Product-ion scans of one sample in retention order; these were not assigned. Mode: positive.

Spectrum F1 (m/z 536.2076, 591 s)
low (≤ 10 %):
116.0517,172.1112,243.1346,305.1438,308.2913,349.0685,350.0803,351.0657,363.0701,469.0128,511.0106,533.3625
mid (10–40 %):
364.0886
high (> 40 %):
536.2041

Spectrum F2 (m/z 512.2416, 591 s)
low (≤ 10 %):
216.9057,238.1578,239.9055,283.9226,301.2590,354.1786,450.3453,508.5751
mid (10–40 %):
342.1892,450.3918,509.5829,510.5786
high (> 40 %):
510.3423,512.2402

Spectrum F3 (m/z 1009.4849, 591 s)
low (≤ 10 %):
289.0056,334.0995,397.0732,454.1545,538.6429,540.2062,742.4454,1004.5300,1006.6484,1009.4812
mid (10–40 %):
537.2076,539.2049
high (> 40 %):
536.2042,538.2030

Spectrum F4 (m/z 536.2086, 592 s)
low (≤ 10 %):
196.1752,203.1124,224.1135,228.1448,260.1329,449.2474,451.2027,463.2416,491.0357,513.9478
mid (10–40 %):
265.9577,349.0606,532.8704
high (> 40 %):
536.2031

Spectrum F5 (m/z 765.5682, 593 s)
low (≤ 10 %):
218.1178,377.2746,379.2681,393.2527,482.3263,733.5159,761.5299,762.4715,763.4465
mid (10–40 %):
245.1495,313.2103,437.3034,481.3287
high (> 40 %):
765.5623

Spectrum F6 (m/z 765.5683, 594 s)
low (≤ 10 %):
226.9517,259.1646,313.2129,314.2141,362.9245,381.2727,463.3162,481.3310,498.9033,761.4709,763.4720
mid (10–40 %):
245.1483,763.5398
high (> 40 %):
765.5639

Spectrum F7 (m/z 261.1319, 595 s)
low (≤ 10 %):
95.0886,137.1270,144.0836,153.9609,161.1299,217.1576,225.9735,232.8068,233.1561,245.8843,259.0854,259.1258,259.2805
high (> 40 %):
261.1316

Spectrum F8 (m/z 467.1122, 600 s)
mid (10–40 %):
155.0990,158.9647,187.0786,197.0627,207.9802,247.1948,249.1230,270.3187,312.2419,375.2131,463.7635,463.7882,464.2894
high (> 40 %):
467.1074

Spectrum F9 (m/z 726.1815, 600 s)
low (≤ 10 %):
140.1453,243.0816,252.8688,252.8941,351.2478,357.1396,416.2275,435.1383,556.3438,662.2101
mid (10–40 %):
468.1129,469.1086,724.5050
high (> 40 %):
467.1078

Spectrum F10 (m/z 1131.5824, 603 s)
mid (10–40 %):
174.1090,439.1293,441.1258,486.1213,487.1191,487.2106,488.1142,489.1268,583.2151,743.7847,1127.6562,1131.5918
high (> 40 %):
172.1146,485.1178

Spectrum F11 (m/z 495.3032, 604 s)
low (≤ 10 %):
99.0452,133.0856,141.1483,158.9589,226.9495,278.7877,304.1566,381.0915,414.2733,431.2331,475.3301,492.6550,493.5639
high (> 40 %):
495.2988

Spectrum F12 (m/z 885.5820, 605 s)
low (≤ 10 %):
301.1300,362.9193,414.2686,415.2636,495.4070,496.5719,497.3020,536.3256,885.5737
mid (10–40 %):
413.2650,494.5640,495.5639,496.3012
high (> 40 %):
495.2992

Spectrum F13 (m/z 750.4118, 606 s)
low (≤ 10 %):
226.9495,253.1980,653.3083,694.3675,713.3920,747.4529,747.5090
mid (10–40 %):
413.2664,414.2692,693.3425,712.3818
high (> 40 %):
709.3802,710.3834,711.3797

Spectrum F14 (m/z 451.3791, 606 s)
low (≤ 10 %):
135.1694,183.1065,201.0865,254.1331,276.1424,372.1621,448.4766,448.7834
mid (10–40 %):
317.6882,396.2087,402.9360,414.2736
high (> 40 %):
413.2665,451.3745

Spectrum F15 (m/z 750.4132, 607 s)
low (≤ 10 %):
226.9496,413.2639,414.2701,653.3185,693.3553,713.3897,747.4994,747.8502,748.5112,750.4045
mid (10–40 %):
712.3854
high (> 40 %):
709.3817,710.3826,711.3799

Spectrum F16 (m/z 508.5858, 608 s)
low (≤ 10 %):
135.1187,189.1014,197.0796,233.9716,250.0224,256.2668,306.8916,363.6878,377.1590,395.1798,421.2290,471.2265
mid (10–40 %):
437.2361
high (> 40 %):
508.5793

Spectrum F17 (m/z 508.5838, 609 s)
low (≤ 10 %):
190.0246,200.0999,231.1003,237.1695,271.1505,371.1837,388.7763,427.3243,437.2512,440.3029,505.3346
mid (10–40 %):
226.9529,374.8700
high (> 40 %):
508.5780

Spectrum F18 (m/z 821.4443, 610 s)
low (≤ 10 %):
92.9427,323.2175,345.2643,364.9447,413.1877,417.2180,429.2205,819.4859
mid (10–40 %):
174.0901,322.2130,353.2229,416.2206,428.2066
high (> 40 %):
415.2157

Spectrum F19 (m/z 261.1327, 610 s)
low (≤ 10 %):
95.0825,126.1300,181.0810,187.0972,197.8172,204.0802,217.8850,245.2205,258.2417,259.1446,259.2789
high (> 40 %):
261.1299

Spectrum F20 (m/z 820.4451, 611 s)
mid (10–40 %):
174.0891,226.9500,323.2148,337.1646,338.2143,353.2260,354.2323,417.2117,428.2130,817.5084,820.4353
high (> 40 %):
322.2114,415.2148,416.2163

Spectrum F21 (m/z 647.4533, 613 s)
low (≤ 10 %):
135.0466,193.0860,259.1246,273.1514,375.2068,416.3216,515.3721,613.4448,615.4118,630.6211,631.6165
mid (10–40 %):
415.3140,645.4901
high (> 40 %):
647.4480

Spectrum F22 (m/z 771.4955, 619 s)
mid (10–40 %):
158.9619,177.1100,265.9629,409.2292,634.8710,701.3917,767.5487,768.4822,769.6509
high (> 40 %):
226.9498,362.9235,430.9099,498.9100,566.8879

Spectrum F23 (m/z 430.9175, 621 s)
low (≤ 10 %):
103.1088,138.0676,159.9680,164.1169,221.1405,294.9369,321.8622,388.8933,415.2556
mid (10–40 %):
158.9643,227.9526,428.2945,429.3134
high (> 40 %):
226.9511

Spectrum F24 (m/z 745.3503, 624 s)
low (≤ 10 %):
184.0671,194.9991,199.1603,226.9546,238.9070,249.1475,598.9294,613.3644,710.3883,741.5756,743.4161
mid (10–40 %):
693.3488
high (> 40 %):
709.3780,745.3394

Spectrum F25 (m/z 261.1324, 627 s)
low (≤ 10 %):
66.0579,100.0720,104.8605,117.9590,135.0537,175.0741,183.1819,220.0886,259.1045,259.2100
mid (10–40 %):
258.2786,259.2848
high (> 40 %):
261.1319

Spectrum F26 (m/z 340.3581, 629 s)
low (≤ 10 %):
133.9826,170.0311,173.0914,201.9821,211.0220,297.1446,321.3130,338.3284
high (> 40 %):
340.3570

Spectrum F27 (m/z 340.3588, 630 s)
low (≤ 10 %):
109.0987,150.0521,163.1065,190.9007,265.2487,338.3398
high (> 40 %):
340.3552

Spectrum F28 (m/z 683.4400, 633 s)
low (≤ 10 %):
204.9492,471.1360
mid (10–40 %):
226.9571,475.4528,535.9399,547.7859,611.9382,618.4690,640.2625,641.2648,642.2629,666.8763,679.1283
high (> 40 %):
683.4329

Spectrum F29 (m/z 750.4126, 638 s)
low (≤ 10 %):
155.0867,710.4868
mid (10–40 %):
226.9503,683.4465,684.4283,711.4673,712.3802,713.3969,746.8527,748.4808,750.4033
high (> 40 %):
709.3792,710.3808,711.3814

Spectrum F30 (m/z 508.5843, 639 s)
low (≤ 10 %):
197.2329,211.1173,226.9502,260.7814,437.3508,442.2688,442.3081,453.8016,490.5457,505.3118,506.3190,506.5235
mid (10–40 %):
441.2976
high (> 40 %):
508.5804

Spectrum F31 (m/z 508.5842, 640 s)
low (≤ 10 %):
171.0590,226.9483,257.2995,306.8860,361.8068,371.1612,417.2508,441.3930,442.1376,443.2946,476.2807,506.3298
mid (10–40 %):
441.2961
high (> 40 %):
508.5811

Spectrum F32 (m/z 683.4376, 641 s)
low (≤ 10 %):
265.9620,344.2551,656.1097
mid (10–40 %):
131.0819,223.8928,316.2280,362.9147,445.3868,458.3748,495.2661,613.3371,640.2708,681.4066
high (> 40 %):
683.4306

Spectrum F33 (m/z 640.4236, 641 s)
high (> 40 %):
165.0080,172.1239,214.1558,283.2650,301.1754,363.2278,399.1134,437.1883,468.1568,569.3007,606.3808,637.9605,638.2929,638.6022

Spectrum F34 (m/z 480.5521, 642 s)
low (≤ 10 %):
130.0291,203.1037,222.1720,243.9386,292.2350,376.2891,387.2393,436.2735,477.1500,478.3140,478.5030
mid (10–40 %):
442.2962
high (> 40 %):
441.2960,480.5499

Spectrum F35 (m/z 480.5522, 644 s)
low (≤ 10 %):
242.2877,254.2820,270.3206,271.2527,378.4271,403.1834,418.1540,441.5020,442.3429,477.2978
mid (10–40 %):
442.2958,478.3289
high (> 40 %):
441.2994,480.5514

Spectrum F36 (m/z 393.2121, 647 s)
low (≤ 10 %):
163.0681,188.9886,191.1865,222.8427,226.9542,291.1538,327.9465,340.8183,346.0149,391.1062,391.1950
mid (10–40 %):
158.9604,391.3164
high (> 40 %):
393.2065

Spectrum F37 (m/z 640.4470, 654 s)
mid (10–40 %):
204.1437,226.9535,233.1080,239.0557,314.1444,340.2026,376.2824,430.9162,467.2907,469.0434,485.4209,637.3536,637.4030
high (> 40 %):
640.4409

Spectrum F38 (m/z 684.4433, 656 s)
mid (10–40 %):
226.9521,243.1717,410.7440,420.2450,430.9204,438.5009,463.9017,613.3258,613.3555,618.5624,681.4095,682.4662
high (> 40 %):
682.6313,684.4427

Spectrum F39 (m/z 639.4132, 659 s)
low (≤ 10 %):
151.0730,190.1674,243.1717,269.2018,365.1807,432.9051,468.5686
mid (10–40 %):
129.9884,362.9295,376.2355,493.5396,569.3106,570.3104
high (> 40 %):
639.4066

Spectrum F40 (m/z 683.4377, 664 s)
low (≤ 10 %):
158.9647,164.1096,174.0881,179.1771,273.1411,348.2294,415.2230,547.7479,613.3280,650.9061
mid (10–40 %):
226.9521,679.4737,681.4016
high (> 40 %):
683.4343

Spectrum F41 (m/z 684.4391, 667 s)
mid (10–40 %):
129.9879,214.1321,221.0840,265.9647,311.2007,362.9185,415.1467,497.2765,617.5527,617.8821,680.9726
high (> 40 %):
226.9483,682.6322,684.4366

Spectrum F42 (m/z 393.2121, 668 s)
low (≤ 10 %):
152.0651,213.1580,225.1603,226.9496,281.0519,325.2348,329.1047,343.2036,349.2918,350.8061,358.1441,391.1936
mid (10–40 %):
158.9630
high (> 40 %):
393.2098

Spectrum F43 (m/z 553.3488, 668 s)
low (≤ 10 %):
209.0226,253.0477,271.1609,419.4695,442.2190,455.3174,465.2480,499.2851,550.6210,551.6301
mid (10–40 %):
441.2184,498.2784,551.3509
high (> 40 %):
497.2781

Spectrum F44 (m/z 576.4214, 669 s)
low (≤ 10 %):
308.1157
mid (10–40 %):
251.0459,309.1128,364.1717,419.2336,477.2961,522.3582,574.4115
high (> 40 %):
307.1086,363.1718,475.2974,476.2965,520.3547,521.3588

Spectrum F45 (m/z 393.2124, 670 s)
low (≤ 10 %):
158.9676,190.9806,226.9502,308.8924,322.2453,323.1748,323.2499,325.1994,350.8079,352.3641,391.1229,391.1937,391.3266
high (> 40 %):
393.2086

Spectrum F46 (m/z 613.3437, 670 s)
low (≤ 10 %):
355.0712,397.1483,610.1948
mid (10–40 %):
123.1155,141.0610,149.0446,260.1458,266.9987,315.1712,356.3428,360.2332,364.2457,611.4283
high (> 40 %):
613.3439

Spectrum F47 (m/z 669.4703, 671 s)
low (≤ 10 %):
214.1353,320.8633,364.9174,519.3797
mid (10–40 %):
158.9650,226.9479,265.9597,311.2890,362.9275,631.4688,653.4407,667.4037,667.4832
high (> 40 %):
669.4626

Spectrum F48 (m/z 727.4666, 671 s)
mid (10–40 %):
125.0951,219.0943,219.1326,272.1266,277.1346,320.8644,395.1351,450.2172,557.4216,643.5829,659.3811,685.4322,686.4333
high (> 40 %):
727.4570

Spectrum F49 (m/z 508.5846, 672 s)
low (≤ 10 %):
172.1128,226.9517,235.1309,270.3184,299.9976,301.9940,318.0124,327.9979,441.2947,468.1834,469.3242,470.1844,506.5707
high (> 40 %):
508.5794

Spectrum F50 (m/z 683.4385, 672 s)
low (≤ 10 %):
129.0684,161.0942,178.9928,221.0842,315.1809,357.0748,393.1514,614.3850
mid (10–40 %):
174.0955,294.9320,430.9054,613.3425,616.5578
high (> 40 %):
683.4337

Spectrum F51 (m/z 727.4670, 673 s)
low (≤ 10 %):
183.9095,219.1060,524.8469,524.9141,681.4979,725.3419,725.4677
mid (10–40 %):
226.9515,252.8729,272.1180,592.8128,685.4340,686.4347
high (> 40 %):
727.4608

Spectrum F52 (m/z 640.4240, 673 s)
high (> 40 %):
151.1068,226.9554,232.0871,243.1213,265.9671,283.2437,283.2507,354.3309,404.9110,421.2970,437.2086,501.2169,505.4185,636.9253

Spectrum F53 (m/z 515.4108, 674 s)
low (≤ 10 %):
249.1921,282.7231,303.9731,362.9289,378.0095,477.3157,513.3810
mid (10–40 %):
194.1198,238.1123,470.3668,511.0102
high (> 40 %):
193.1174,237.1093,515.4067

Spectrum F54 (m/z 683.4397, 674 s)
low (≤ 10 %):
184.8883,227.1096,227.9495,311.9344,384.8583,402.4409,616.5987
mid (10–40 %):
142.0602,226.9517,312.0836,347.1198,448.4337,613.3758
high (> 40 %):
683.4318

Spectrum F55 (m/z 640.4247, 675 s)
high (> 40 %):
162.0636,173.0838,199.0878,223.1522,226.9508,283.2587,364.9221,371.1566,399.1958,524.5599,527.7875,638.2361,638.4215,638.4681

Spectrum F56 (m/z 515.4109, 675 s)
low (≤ 10 %):
122.0953,194.1246,217.1932,226.9516,239.1243,243.9451,263.1270,309.1096,512.8250,513.3001
mid (10–40 %):
193.1205,238.1133
high (> 40 %):
237.1089,515.4073

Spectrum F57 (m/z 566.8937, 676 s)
mid (10–40 %):
158.9642,172.1139,265.9666,363.9283,364.9377,469.3400,522.5626,564.3514,564.6154,565.3674
high (> 40 %):
226.9500,294.9380,362.9269,430.9160

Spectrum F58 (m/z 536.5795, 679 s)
low (≤ 10 %):
129.9867,213.0767,226.9478,228.9570,265.9569,285.2980,401.9415,453.7894,454.7943,467.2550,469.3272,470.3173
mid (10–40 %):
284.2929
high (> 40 %):
536.5747

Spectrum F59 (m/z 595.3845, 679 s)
low (≤ 10 %):
184.8862,254.2979,268.2944,268.3172,269.2145,387.2863,456.8288,534.6032,593.3607
mid (10–40 %):
226.9489,362.9265,525.2863,558.5553
high (> 40 %):
595.3824

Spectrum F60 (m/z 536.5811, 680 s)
low (≤ 10 %):
129.9871,132.9938,197.9827,228.2257,268.3008,463.2753,464.5286,473.3015,525.8728,534.3250,534.6042
mid (10–40 %):
265.9587,284.2892
high (> 40 %):
536.5740

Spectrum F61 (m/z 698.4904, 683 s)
low (≤ 10 %):
185.1321,279.1772,631.4717,695.4296,696.4963
mid (10–40 %):
158.9684,294.9399,362.9379,498.9006,566.8860,634.8702
high (> 40 %):
226.9508,430.9138,698.4865

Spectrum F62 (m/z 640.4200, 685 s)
mid (10–40 %):
201.0389,245.1261,245.1560,255.2388,283.2590,311.2903,337.1660,361.2439,392.1867,469.9401,570.3235,637.3397,637.4549
high (> 40 %):
640.4108

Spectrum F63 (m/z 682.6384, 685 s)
mid (10–40 %):
59.9308,115.1146,148.0914,166.1276,253.8956,358.9439,599.4432,613.3375,617.3771,640.7810,650.9220
high (> 40 %):
226.9517,679.4290,682.6351

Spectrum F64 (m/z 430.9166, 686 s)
low (≤ 10 %):
129.9874,149.0227,227.9557,228.9547,252.8761,294.9439,297.0659,391.2565,428.2694,429.1933,429.2835
mid (10–40 %):
158.9640,429.3156
high (> 40 %):
226.9509

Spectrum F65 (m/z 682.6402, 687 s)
mid (10–40 %):
150.1277,154.0647,158.9646,207.0999,227.9494,235.1357,271.1284,272.1223,376.2083,406.8044,515.3563
high (> 40 %):
226.9513,679.4398,682.6340

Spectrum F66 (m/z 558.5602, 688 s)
low (≤ 10 %):
224.1138,226.9518,256.9709,275.2005,283.1077,325.0627,325.2278,352.8972,357.1506,473.2887,555.3490,556.3947,556.5471
high (> 40 %):
558.5578

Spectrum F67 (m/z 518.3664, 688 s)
mid (10–40 %):
105.0684,190.0766,193.1179,315.0896,484.7752,485.2879,485.7836,515.4075,516.3564
high (> 40 %):
184.8891,329.2448,503.3042,516.5164,518.3679

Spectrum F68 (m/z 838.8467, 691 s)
mid (10–40 %):
158.9649,228.9629,265.9546,430.9176,498.8914,566.8988,567.9097,634.8653,702.8580,770.8604,771.4751,835.7912,838.8444
high (> 40 %):
226.9501

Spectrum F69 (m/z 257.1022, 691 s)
high (> 40 %):
95.0322,113.0629,171.1018,181.9634,188.9777,189.0845,211.1259,213.1405,238.1418,248.9969,255.1554,255.1934

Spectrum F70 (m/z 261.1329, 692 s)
low (≤ 10 %):
99.0633,121.0923,128.0691,178.9827,187.1087,188.9837,194.1762,220.8690,224.2776,259.0749,259.1206,259.1710
high (> 40 %):
261.1303

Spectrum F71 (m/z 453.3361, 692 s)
low (≤ 10 %):
152.1391,176.1081,189.0411,189.0712,205.0397,228.2713,297.8522,300.7721,318.9882,384.2107,432.2737,441.2602
mid (10–40 %):
187.0370
high (> 40 %):
453.3331

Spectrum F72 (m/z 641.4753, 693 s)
low (≤ 10 %):
172.0877,175.0427,201.0557,242.9360,450.9536,510.0212,595.4199,607.8632,638.4418,638.6703
mid (10–40 %):
119.0858,371.1534,641.4770
high (> 40 %):
639.4050

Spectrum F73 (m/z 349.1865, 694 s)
low (≤ 10 %):
186.9969,207.1027,250.1700,295.8391,336.1649,347.1583,347.1741,347.2717,347.3013
high (> 40 %):
349.1827

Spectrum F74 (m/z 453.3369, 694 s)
mid (10–40 %):
181.9502,189.0163,189.0887,242.2816,289.0763,295.1924,371.1568,385.1659,387.9722,419.2782,444.2665,450.2433
high (> 40 %):
187.0385,453.3363

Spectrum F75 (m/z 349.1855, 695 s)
low (≤ 10 %):
215.1473,252.0843,314.1823,347.1411,347.1831,347.2724
high (> 40 %):
349.1824

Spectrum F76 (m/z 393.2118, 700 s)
low (≤ 10 %):
137.0551,140.0514,161.0950,167.0345,187.0355,226.9534,247.1703,271.0734,322.2565,351.1814,362.6983,391.2035
mid (10–40 %):
158.9635
high (> 40 %):
393.2105

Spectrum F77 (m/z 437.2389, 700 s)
low (≤ 10 %):
129.9886,226.9534,280.1694,290.3440,301.1005,301.1730,305.9966,351.1031,433.2621,434.2652,435.2356
mid (10–40 %):
184.8892,320.8789
high (> 40 %):
437.2369

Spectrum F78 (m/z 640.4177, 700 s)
high (> 40 %):
122.0954,140.1409,158.9600,163.0002,226.9514,283.2654,286.1507,362.9391,386.2581,471.0759,549.2919,569.3093,637.3615,638.4238

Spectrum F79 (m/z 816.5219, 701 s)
mid (10–40 %):
90.9734,136.1131,265.9565,375.0713,430.9205,587.5326,598.3721,751.5074,813.6555
high (> 40 %):
158.9644,226.9529,227.9530,252.8757,816.5149

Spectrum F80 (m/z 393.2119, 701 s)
low (≤ 10 %):
119.0425,149.0206,158.9635,214.0313,255.9326,261.1262,277.1096,324.1564,326.8782,351.1030,391.1971,391.2604
mid (10–40 %):
226.9567
high (> 40 %):
393.2084

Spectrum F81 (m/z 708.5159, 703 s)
mid (10–40 %):
226.9520,439.2015,440.2160,497.2685,552.3259,553.3345,607.3898,608.3929
high (> 40 %):
495.2666,496.2686,551.3279,663.4537,664.4595,708.5102

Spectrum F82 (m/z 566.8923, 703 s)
low (≤ 10 %):
307.2559,484.1937
mid (10–40 %):
158.9642,197.9804,265.9630,282.3230,294.9393,393.3424,477.4686,478.3910,565.3791
high (> 40 %):
226.9522,362.9261,430.9109

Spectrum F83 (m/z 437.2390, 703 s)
low (≤ 10 %):
137.0154,197.9776,223.2298,245.0221,262.8753,300.9828,321.8563,329.2464,351.2147,371.1613,388.8359
mid (10–40 %):
320.8660,434.2964
high (> 40 %):
437.2369

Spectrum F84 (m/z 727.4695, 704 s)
low (≤ 10 %):
226.9492,230.9373,272.9704,385.1673,469.2975,569.5176,685.3039,685.3589,685.6843,688.4407
mid (10–40 %):
687.4426,727.4664
high (> 40 %):
685.4364,686.4395

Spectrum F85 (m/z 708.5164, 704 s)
low (≤ 10 %):
383.1426,440.2017,497.2722,665.4572
mid (10–40 %):
439.2032,496.2682,552.3303,607.3869,608.3907,664.4588
high (> 40 %):
495.2648,551.3280,663.4533,708.5111

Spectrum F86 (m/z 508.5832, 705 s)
low (≤ 10 %):
151.1071,170.0908,182.0200,195.1089,206.1100,243.9417,305.2129,371.1601,444.3126,451.5068,496.5902
mid (10–40 %):
441.2951,506.5276
high (> 40 %):
508.5785

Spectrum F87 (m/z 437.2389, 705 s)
low (≤ 10 %):
158.9570,173.0784,253.8729,279.9288,296.1266,302.9536,304.1533,320.8617,323.2246,371.0110,371.1337,394.3962
mid (10–40 %):
406.2224
high (> 40 %):
437.2366

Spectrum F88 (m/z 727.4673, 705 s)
low (≤ 10 %):
688.4445,727.4590
mid (10–40 %):
687.4388
high (> 40 %):
685.4349,686.4381

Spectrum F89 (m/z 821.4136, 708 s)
low (≤ 10 %):
486.7896
mid (10–40 %):
161.1093,162.1246,226.9510,293.2095,294.9331,456.2565,481.1023,634.8699,686.4424,687.4449,817.5385,819.6896
high (> 40 %):
685.4380

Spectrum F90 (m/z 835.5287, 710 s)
low (≤ 10 %):
65.0539,174.0792,174.1271,631.4582,767.4431
mid (10–40 %):
158.9672,291.2016,326.1919,362.9186,430.9144,566.8845,702.8648
high (> 40 %):
173.0767,226.9505

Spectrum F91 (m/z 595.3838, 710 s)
low (≤ 10 %):
142.0622,158.0021,167.0902,325.0692,492.5127,592.5508
mid (10–40 %):
158.9628,226.9518,284.3106,299.1637,498.9246,555.4316,556.4629
high (> 40 %):
595.3750

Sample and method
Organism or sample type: Cyanobacteria
Instrument: maXis
Preparation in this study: Cyanobacterial extracts fractionated in 96-well plates, analyzed by LC-ESI-qToF MS/MS on a maXis instrument.
Study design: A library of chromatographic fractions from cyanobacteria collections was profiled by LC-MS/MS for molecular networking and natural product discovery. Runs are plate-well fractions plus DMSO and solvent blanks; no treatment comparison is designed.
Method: LC-ESI-qToF MS/MS, maXis
Project: Cyanobacteria
Accession: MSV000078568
